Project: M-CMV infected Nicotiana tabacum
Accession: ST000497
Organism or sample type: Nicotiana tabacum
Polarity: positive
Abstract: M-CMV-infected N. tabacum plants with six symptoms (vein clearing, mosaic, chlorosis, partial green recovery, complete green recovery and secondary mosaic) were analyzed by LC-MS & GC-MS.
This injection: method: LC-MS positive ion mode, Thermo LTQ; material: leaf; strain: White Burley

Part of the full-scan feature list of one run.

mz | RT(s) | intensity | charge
169.1 | 42 | 3.2e5 | -
309.2 | 42 | 1.1e5 | -
145.1 | 42 | 6.7e4 | -
310.2 | 43 | 6.3e4 | -
242.2 | 43 | 2.8e5 | 1
118.0 | 43 | 2.8e5 | 1
179.2 | 43 | 6.8e4 | -
138.1 | 44 | 1.6e5 | 1
137.0 | 44 | 1.1e5 | -
191.1 | 44 | 1.6e5 | -
93.0 | 44 | 9.7e4 | 1
374.3 | 44 | 1.7e5 | 1
203.2 | 44 | 7.6e4 | -
150.1 | 45 | 1.1e5 | -
116.0 | 45 | 5.6e5 | 1
86.0 | 45 | 2.5e5 | 1
434.1 | 45 | 1.5e5 | 1
231.0 | 45 | 1.0e5 | 1
193.1 | 46 | 1.2e5 | -
272.1 | 46 | 1.2e5 | 1
226.1 | 46 | 2.0e5 | 1
98.0 | 46 | 1.6e5 | 1
286.1 | 47 | 5.0e5 | 1
118.1 | 47 | 1.1e5 | -
131.1 | 48 | 5.0e5 | 1
274.1 | 48 | 7.5e4 | 1
210.1 | 48 | 1.0e6 | 1
242.1 | 48 | 1.0e5 | -
174.2 | 49 | 2.0e5 | -
175.2 | 49 | 1.1e5 | 1
360.1 | 49 | 6.9e5 | 1
255.1 | 50 | 4.7e5 | 1
335.2 | 50 | 2.5e5 | 1
144.1 | 50 | 2.2e5 | -
179.1 | 50 | 1.3e5 | -
150.1 | 51 | 1.6e5 | -
102.0 | 51 | 4.7e5 | 1
84.0 | 51 | 3.4e5 | 1
272.2 | 52 | 6.7e4 | 1
172.1 | 52 | 2.7e5 | 1
330.1 | 52 | 2.5e5 | 1
322.0 | 53 | 1.7e5 | 1
256.0 | 53 | 1.5e5 | 1
152.0 | 53 | 1.5e6 | 1
135.0 | 53 | 3.2e5 | -
161.1 | 53 | 1.3e5 | 1
136.0 | 54 | 3.6e6 | 1
330.2 | 55 | 1.7e5 | -
163.1 | 56 | 1.9e5 | 1
146.1 | 56 | 3.3e5 | 1
244.1 | 57 | 2.9e5 | 1
118.0 | 57 | 2.9e6 | 1
235.0 | 57 | 6.4e4 | 1
220.1 | 58 | 9.2e4 | 1
130.1 | 58 | 8.7e4 | -
256.1 | 60 | 3.6e5 | 1
242.1 | 60 | 1.8e5 | 1
279.1 | 61 | 1.5e5 | -
132.1 | 62 | 1.7e5 | -
192.2 | 62 | 8.8e4 | 1
168.0 | 62 | 1.4e5 | -
149.1 | 64 | 2.1e6 | 1
170.0 | 65 | 4.0e6 | 1
338.9 | 65 | 1.9e5 | 1
240.2 | 65 | 4.1e5 | 1
102.1 | 65 | 2.1e5 | -
153.0 | 67 | 2.0e7 | 1
304.9 | 67 | 3.6e5 | 1
304.1 | 67 | 6.5e4 | -
150.1 | 68 | 2.2e5 | 1
240.2 | 69 | 4.6e5 | 1
179.2 | 69 | 2.4e5 | -
356.1 | 69 | 1.6e5 | 1
163.1 | 70 | 6.6e7 | 1
324.9 | 70 | 7.0e5 | 1
93.0 | 72 | 3.6e5 | 1
323.9 | 73 | 7.9e4 | -
515.4 | 76 | 2.5e5 | 1
210.0 | 76 | 6.5e5 | 1
159.1 | 76 | 1.5e5 | 1
438.0 | 76 | 6.6e4 | -
202.2 | 77 | 6.5e5 | 1
222.0 | 77 | 1.6e5 | 1
179.2 | 78 | 5.2e5 | 1
357.3 | 78 | 1.8e5 | 1
161.1 | 79 | 6.3e6 | 1
332.2 | 79 | 2.2e5 | 1
124.1 | 79 | 2.8e5 | 1
256.2 | 79 | 6.3e4 | 1
130.0 | 80 | 1.5e5 | 1
147.1 | 80 | 6.6e4 | -
102.1 | 80 | 1.0e5 | -
186.1 | 81 | 4.9e6 | 1
138.1 | 81 | 1.5e6 | 1
371.1 | 81 | 4.9e5 | 1
323.1 | 81 | 6.9e4 | -
367.1 | 82 | 1.6e5 | 1
370.4 | 82 | 8.7e4 | -
182.1 | 82 | 9.1e5 | 1
245.0 | 83 | 5.6e5 | 1
